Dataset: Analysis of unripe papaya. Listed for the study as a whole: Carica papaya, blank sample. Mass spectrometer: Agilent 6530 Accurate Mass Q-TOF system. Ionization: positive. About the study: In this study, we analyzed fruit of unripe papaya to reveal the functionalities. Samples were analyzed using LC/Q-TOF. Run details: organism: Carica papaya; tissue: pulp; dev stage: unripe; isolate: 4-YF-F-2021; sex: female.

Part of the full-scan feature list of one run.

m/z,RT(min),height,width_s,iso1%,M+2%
663.452,37.94,1.5e3,7,-,-
366.373,37.95,1.6e3,4,-,-
356.281,37.95,1.4e3,2,-,-
364.253,37.95,1.3e3,2,-,-
612.175,37.97,1.4e3,2,-,-
642.528,37.98,1.4e3,9,-,-
356.277,37.98,1.3e3,3,-,-
700.558,38.00,1.3e3,12,-,-
444.387,38.01,1.9e3,12,-,-
663.461,38.01,1.6e3,4,-,-
279.158,38.02,2.9e3,25,-,-
364.255,38.02,2.4e3,8,-,-
579.422,38.02,1.3e3,5,-,-
656.532,38.03,1.4e3,3,-,-
712.596,38.05,1.8e3,4,-,-
284.302,38.05,1.3e3,2,-,-
941.612,38.06,2.7e3,23,-,-
59.059,38.06,2.0e3,22,-,-
444.391,38.06,1.8e3,2,-,-
572.438,38.07,1.9e3,2,-,-
279.158,38.09,2.5e3,15,-,-
155.151,38.09,1.3e3,12,-,-
112.086,38.09,1.7e3,10,-,-
230.246,38.09,1.5e3,11,-,-
942.618,38.09,1.5e3,24,-,-
762.214,38.09,1.3e3,8,-,-
572.449,38.10,1.8e3,19,-,-
172.096,38.10,2.2e3,19,-,-
428.377,38.10,1.3e3,19,-,-
700.562,38.11,1.5e3,4,-,-
312.360,38.11,1.5e3,19,-,-
642.526,38.12,1.7e3,15,-,-
1194.810,38.13,3.2e3,24,-,-
781.570,38.13,1.5e3,22,-,-
778.228,38.13,3.0e3,13,56,-
698.586,38.13,2.6e3,87,-,-
244.189,38.14,2.2e3,23,-,-
1195.812,38.14,2.8e3,24,42,-
700.557,38.14,1.5e3,4,-,-
663.453,38.15,1.6e3,15,-,-
700.569,38.15,1.5e3,2,-,-
444.389,38.16,2.0e3,15,-,-
686.554,38.16,1.3e3,16,-,-
311.311,38.16,3.2e3,7,-,-
758.567,38.16,1.6e3,8,-,-
557.413,38.16,1.6e3,8,62,-
392.286,38.17,2.6e3,90,-,-
670.551,38.17,1.4e3,15,-,-
957.587,38.17,1.9e3,23,-,-
360.316,38.17,1.6e3,7,-,-
780.551,38.17,1.3e3,10,-,-
852.248,38.17,1.8e3,10,-,-
938.662,38.17,1.7e3,18,42,-
628.373,38.18,2.9e3,47,-,-
340.391,38.18,2.6e3,42,-,-
341.301,38.18,1.8e3,5,-,-
376.341,38.19,1.4e3,7,-,-
783.656,38.19,2.7e3,9,-,-
742.622,38.19,1.8e3,9,-,-
428.378,38.19,1.3e3,7,27,-
656.539,38.20,2.0e3,36,-,-
629.374,38.20,1.6e3,3,-,-
852.243,38.21,2.2e3,16,-,-
758.572,38.21,1.8e3,11,-,-
700.566,38.21,1.4e3,5,-,-
784.637,38.22,1.8e3,7,-,-
699.590,38.22,1.3e3,24,-,-
516.420,38.22,1.3e3,36,-,-
850.245,38.22,3.0e3,19,-,-
660.483,38.23,1.3e3,5,-,-
535.400,38.23,1.6e3,8,54,-
572.461,38.23,1.4e3,4,47,-
851.246,38.24,2.4e3,18,-,-
726.616,38.24,1.8e3,28,-,-
616.453,38.26,1.5e3,3,-,-
684.567,38.26,1.6e3,39,-,-
853.243,38.26,1.3e3,18,-,-
405.294,38.28,1.4e3,2,39,-
616.462,38.28,1.3e3,4,-,-
513.386,38.32,1.7e3,9,-,-
674.482,38.33,1.5e3,6,-,-
674.473,38.33,1.8e3,3,-,-
444.390,38.36,1.7e3,7,-,-
179.069,38.36,1.3e3,8,-,-
674.480,38.38,1.3e3,9,-,-
629.374,38.39,1.3e3,8,-,-
179.069,38.39,1.3e3,9,-,-
230.244,38.39,1.3e3,5,-,-
758.562,38.40,1.3e3,1,76,60
172.097,38.41,2.2e3,22,-,-
427.373,38.41,3.0e3,60,-,-
491.380,38.41,1.8e3,7,-,-
663.462,38.41,1.7e3,5,-,-
816.630,38.42,1.6e3,4,-,-
516.426,38.42,1.4e3,1,27,-
371.098,38.42,1.4e3,6,-,-
816.643,38.42,1.7e3,3,-,-
279.158,38.43,2.4e3,25,-,-
629.375,38.43,1.3e3,2,-,-
611.175,38.44,1.3e3,3,-,-
684.563,38.44,1.3e3,4,-,-
155.150,38.44,1.3e3,4,-,-
815.509,38.48,1.4e3,3,-,-
816.646,38.49,2.0e3,1,-,-
193.143,38.49,1.4e3,11,-,-
629.379,38.51,1.3e3,2,-,-
815.518,38.51,1.4e3,7,-,-
663.458,38.52,1.8e3,6,-,-
172.097,38.53,2.4e3,8,-,-
799.539,38.53,1.5e3,12,-,-
812.554,38.53,1.4e3,17,-,-
816.644,38.56,2.6e3,23,-,-
469.358,38.56,1.7e3,5,-,-
726.613,38.56,1.6e3,2,-,-
444.393,38.56,2.1e3,6,-,-
364.255,38.56,1.8e3,7,-,-
244.188,38.57,1.8e3,4,-,-
444.388,38.58,1.6e3,7,-,-
291.192,38.58,1.3e3,6,-,-
155.151,38.58,1.3e3,10,-,-
489.395,38.59,1.8e3,19,-,-
781.579,38.61,1.3e3,23,-,-
572.435,38.61,1.3e3,1,-,-
447.345,38.61,1.5e3,10,-,-
670.555,38.61,1.3e3,27,-,-
812.548,38.62,1.6e3,2,-,-
244.188,38.62,1.6e3,3,-,-
699.588,38.62,1.3e3,16,-,-
449.329,38.63,1.4e3,34,-,-
230.246,38.63,1.3e3,21,-,-
684.569,38.64,1.4e3,21,58,-
656.544,38.64,1.4e3,5,-,-
629.377,38.64,1.4e3,2,-,-
336.323,38.65,4.0e3,8,30,-
244.192,38.65,1.4e3,1,-,-
490.411,38.66,1.3e3,2,-,-
312.360,38.66,1.3e3,26,-,-
616.468,38.66,1.3e3,6,-,-
572.435,38.67,1.7e3,2,-,-
572.429,38.70,1.8e3,6,-,-
312.357,38.70,1.3e3,5,-,-
836.561,38.71,1.6e3,7,-,-
172.096,38.71,2.1e3,10,-,-
817.645,38.72,1.7e3,17,39,-
490.416,38.72,1.4e3,23,-,-
663.457,38.73,1.7e3,14,-,-
244.188,38.74,1.5e3,6,-,-
363.257,38.74,1.4e3,1,-,-
433.331,38.75,1.6e3,9,-,-
616.460,38.76,1.3e3,13,-,-
363.251,38.77,1.7e3,20,-,-
656.539,38.77,1.6e3,14,61,-
812.556,38.78,1.6e3,24,-,-
130.158,38.79,1.8e3,14,-,-
244.190,38.79,1.7e3,4,-,-
416.361,38.79,1.3e3,6,-,-
817.648,38.80,1.3e3,2,-,-
428.378,38.81,1.4e3,5,-,-
284.297,38.83,2.4e3,6,-,-
663.455,38.83,1.7e3,3,-,-
226.177,38.85,2.0e3,3,-,-
112.086,38.85,1.5e3,34,-,-
781.576,38.85,1.6e3,4,-,-
449.330,38.85,1.3e3,8,-,-
115.085,38.85,2.4e3,50,-,-
244.188,38.85,1.4e3,2,-,-
452.318,38.85,1.3e3,8,-,-
572.429,38.86,1.7e3,5,-,-
230.245,38.87,1.3e3,11,-,-
489.393,38.87,1.3e3,22,-,-
629.378,38.89,1.4e3,6,-,-
663.467,38.89,1.3e3,3,-,-
284.290,38.90,1.3e3,1,-,-
836.556,38.90,1.9e3,29,-,-
590.437,38.90,1.5e3,6,-,-
670.557,38.90,1.4e3,15,-,-
444.393,38.91,1.8e3,21,37,-
781.575,38.93,1.6e3,7,-,-
244.186,38.93,1.3e3,2,-,-
572.422,38.93,2.2e3,14,-,-
663.455,38.93,1.8e3,8,41,-
586.436,38.93,1.3e3,17,-,-
699.589,38.93,1.3e3,14,-,-
962.670,38.93,1.7e3,27,-,-
729.510,38.93,1.6e3,5,-,-
427.371,38.95,3.4e3,40,34,-
729.519,38.95,1.4e3,3,-,-
689.502,38.95,2.0e3,8,-,-
702.518,38.95,1.4e3,9,54,-
172.097,38.96,2.5e3,24,-,-
744.571,38.97,1.3e3,4,-,-
193.144,38.98,1.3e3,21,-,-
392.287,38.98,2.4e3,9,-,-
428.376,38.98,1.3e3,8,-,-
171.148,38.99,2.8e3,341,-,-
629.376,38.99,1.3e3,5,-,-
640.582,39.00,3.7e3,13,-,-
114.091,39.00,1.4e3,16,-,-
449.330,39.00,1.3e3,5,-,-
700.565,39.02,1.4e3,19,-,-
155.150,39.02,1.7e3,11,-,-
641.585,39.02,1.8e3,14,-,-
452.319,39.02,1.5e3,9,-,-
312.361,39.04,1.4e3,8,-,-
244.189,39.05,1.8e3,16,-,-
279.160,39.06,2.0e3,5,-,-
781.566,39.06,1.5e3,2,-,-
712.600,39.09,2.4e3,72,-,-
684.567,39.09,1.5e3,27,-,-
780.545,39.09,1.5e3,7,-,-
115.085,39.10,2.7e3,131,-,-
762.213,39.10,1.6e3,74,-,-
130.158,39.10,2.0e3,78,-,-
688.513,39.11,1.3e3,2,-,-
254.210,39.11,1.3e3,7,-,-
663.459,39.11,1.9e3,35,-,-
494.562,39.11,1.8e3,9,-,-
340.391,39.13,2.6e3,83,-,-
656.536,39.13,1.8e3,13,63,52
781.573,39.14,1.6e3,7,45,-
444.393,39.14,1.5e3,9,-,-
726.610,39.15,2.3e3,10,-,-
600.446,39.15,1.4e3,3,-,-
449.333,39.15,1.3e3,4,-,-
427.370,39.16,2.9e3,4,-,-
726.601,39.17,1.9e3,1,-,-
656.537,39.17,1.7e3,17,-,-
436.393,39.18,1.3e3,7,-,-
725.573,39.18,2.4e3,15,-,-
780.536,39.18,1.4e3,19,-,-
753.610,39.18,1.3e3,2,62,-
444.394,39.19,1.7e3,8,-,-
428.375,39.20,1.4e3,9,-,-
226.178,39.21,2.0e3,37,-,-
761.215,39.22,3.1e3,171,-,-
956.615,39.22,2.2e3,14,-,-
310.308,39.22,1.4e3,7,-,-
960.568,39.22,1.4e3,16,38,-
670.547,39.22,1.5e3,7,-,-
172.097,39.23,2.2e3,21,-,-
712.599,39.24,2.0e3,24,51,-
744.580,39.24,1.5e3,4,-,-
447.345,39.24,1.4e3,27,-,-
613.482,39.24,1.7e3,12,58,-
959.565,39.27,2.3e3,17,-,-
753.607,39.28,1.6e3,15,-,-
610.572,39.29,2.4e3,12,-,-
516.421,39.29,1.4e3,27,-,-
976.542,39.29,1.3e3,18,-,-
586.432,39.29,1.3e3,6,-,-
449.333,39.29,1.3e3,3,-,-
312.359,39.31,1.4e3,19,-,-
975.539,39.32,2.2e3,16,-,-
502.408,39.32,1.5e3,13,53,-
709.487,39.33,1.7e3,3,-,-
568.471,39.34,1.3e3,11,-,-
613.475,39.35,1.3e3,3,-,-
230.246,39.37,1.5e3,24,-,-
722.491,39.37,2.2e3,14,-,-
452.322,39.37,1.4e3,6,-,-
444.396,39.37,1.3e3,3,-,-
239.127,39.39,3.0e3,3,-,-
737.494,39.39,2.3e3,13,-,-
730.506,39.39,1.4e3,4,-,-
524.451,39.39,1.3e3,9,37,-
749.507,39.40,1.4e3,7,-,-
779.506,39.41,1.6e3,13,-,-
752.599,39.42,2.6e3,24,-,-
750.514,39.42,1.3e3,8,-,-
749.503,39.44,1.3e3,1,-,-
771.612,39.46,2.4e3,22,-,-
698.586,39.46,2.2e3,11,-,-
670.557,39.46,1.3e3,17,-,-
480.421,39.47,1.7e3,9,-,-
762.211,39.47,1.6e3,6,-,-
656.534,39.47,1.4e3,5,-,-
447.346,39.47,1.3e3,13,-,-
312.362,39.47,1.3e3,6,-,-
742.580,39.47,1.3e3,1,-,-
436.399,39.48,1.7e3,3,-,-
436.396,39.51,2.5e3,10,-,-
312.358,39.51,1.3e3,3,-,-
155.151,39.54,1.5e3,5,-,-
392.371,39.54,1.7e3,5,-,-
449.329,39.55,1.5e3,23,-,-
696.643,39.56,1.5e3,18,-,-
762.208,39.56,1.4e3,2,59,-
452.328,39.57,1.3e3,2,-,-
700.568,39.57,1.3e3,11,-,-
600.456,39.57,1.3e3,5,-,-
427.370,39.59,3.2e3,2,-,-
172.096,39.59,2.1e3,5,-,-
392.366,39.59,1.9e3,13,-,-
528.410,39.61,1.4e3,2,-,-
369.423,39.61,2.2e3,2,-,-
122.095,39.62,1.4e3,48,-,-
510.414,39.63,1.4e3,11,-,-
312.359,39.64,1.3e3,8,-,-
377.267,39.66,3.5e3,21,-,-
730.504,39.68,1.7e3,1,-,-
449.335,39.68,1.5e3,1,-,-
405.300,39.68,1.3e3,3,-,-
670.556,39.69,1.8e3,29,-,-
447.345,39.69,1.5e3,14,-,-
730.514,39.70,1.8e3,2,-,-
726.613,39.70,2.3e3,62,-,-
226.178,39.70,1.7e3,4,-,-
700.570,39.72,1.5e3,8,-,-
313.271,39.72,1.7e3,21,-,-
730.502,39.72,1.4e3,3,72,-
528.415,39.72,1.4e3,14,-,-
575.502,39.73,1.3e3,18,-,-
727.600,39.73,1.3e3,12,-,-
629.377,39.74,1.4e3,11,-,-
660.495,39.74,1.4e3,10,-,-
699.587,39.74,1.3e3,9,-,-
656.539,39.75,2.1e3,8,53,-
700.571,39.76,1.4e3,12,-,-
420.317,39.76,3.2e3,39,-,-
758.570,39.77,1.4e3,12,-,-
713.599,39.77,1.3e3,17,-,-
226.179,39.77,1.9e3,13,-,-
936.646,39.78,3.4e3,23,36,-
244.190,39.78,1.6e3,21,-,-
727.611,39.78,1.3e3,2,-,-
956.582,39.78,2.1e3,32,44,-
656.546,39.78,1.6e3,1,-,-
724.570,39.79,2.8e3,17,-,-
940.601,39.79,2.3e3,19,41,-
743.582,39.79,2.1e3,17,-,-
155.149,39.79,1.4e3,4,-,-
687.547,39.79,1.3e3,13,-,-
698.586,39.79,2.7e3,27,-,-
712.601,39.79,2.7e3,37,-,-
628.373,39.80,3.1e3,77,-,-
684.559,39.80,2.4e3,28,-,-
663.457,39.80,2.0e3,23,60,-
130.050,39.81,2.1e3,30,-,-
428.376,39.81,1.7e3,18,-,-
516.422,39.81,1.4e3,39,-,-
489.395,39.81,1.3e3,24,-,-
656.545,39.81,1.5e3,3,-,-
948.660,39.82,1.3e3,20,-,-
740.621,39.82,1.3e3,31,-,-
228.194,39.82,3.1e3,52,-,-
684.554,39.83,2.3e3,26,-,-
939.596,39.83,3.5e3,26,-,-
725.576,39.83,1.8e3,19,-,-
172.096,39.85,2.6e3,22,-,-
727.609,39.85,1.3e3,2,-,-
963.674,39.88,1.6e3,26,-,-
122.096,39.90,1.3e3,20,-,-
572.432,39.91,1.4e3,4,-,-
449.333,39.92,1.5e3,13,-,-
686.551,39.93,1.4e3,7,-,-
485.423,39.93,1.3e3,2,-,-
962.669,39.94,2.6e3,42,-,-
163.130,39.94,2.6e3,50,-,-
230.245,39.94,1.3e3,19,-,-
369.342,39.94,1.3e3,2,-,-
114.091,39.97,1.4e3,20,-,-
428.378,39.98,1.6e3,8,-,-
369.342,40.00,1.4e3,2,-,-
449.328,40.00,1.6e3,4,-,-
600.458,40.01,1.5e3,2,-,-
572.434,40.01,1.3e3,13,-,-
663.459,40.04,1.9e3,7,-,-
762.214,40.05,1.5e3,64,-,-
155.148,40.05,1.3e3,4,-,-
444.398,40.05,3.3e3,8,35,-
226.178,40.08,1.8e3,10,-,-
600.449,40.12,1.7e3,15,-,-
589.457,40.14,1.4e3,10,57,-
547.401,40.14,1.3e3,2,-,-
388.338,40.15,1.3e3,1,-,-
402.354,40.15,1.4e3,7,-,-
230.246,40.17,1.3e3,27,-,-
664.463,40.17,1.3e3,14,-,-
312.358,40.18,1.3e3,1,-,-
532.410,40.18,1.9e3,10,-,-
114.090,40.19,1.3e3,5,-,-
628.374,40.20,2.3e3,21,-,-
226.177,40.20,1.3e3,9,-,-
486.430,40.20,3.0e3,12,-,-
472.429,40.20,1.6e3,20,-,-
340.391,40.20,2.4e3,21,29,-
193.143,40.20,1.3e3,23,-,-
450.351,40.22,1.7e3,5,-,-
446.407,40.22,1.4e3,3,-,-
532.409,40.23,1.8e3,5,-,-
752.600,40.29,1.7e3,19,-,-
59.060,40.29,3.0e3,26,-,-
436.340,40.29,2.3e3,12,-,-
261.146,40.30,3.9e3,5,-,-
413.264,40.30,2.8e3,9,-,-
450.347,40.30,2.6e3,11,-,-
430.242,40.31,1.6e3,10,-,-
770.611,40.32,2.2e3,26,-,-
312.359,40.32,1.5e3,13,-,-
961.658,40.32,2.9e3,20,-,-
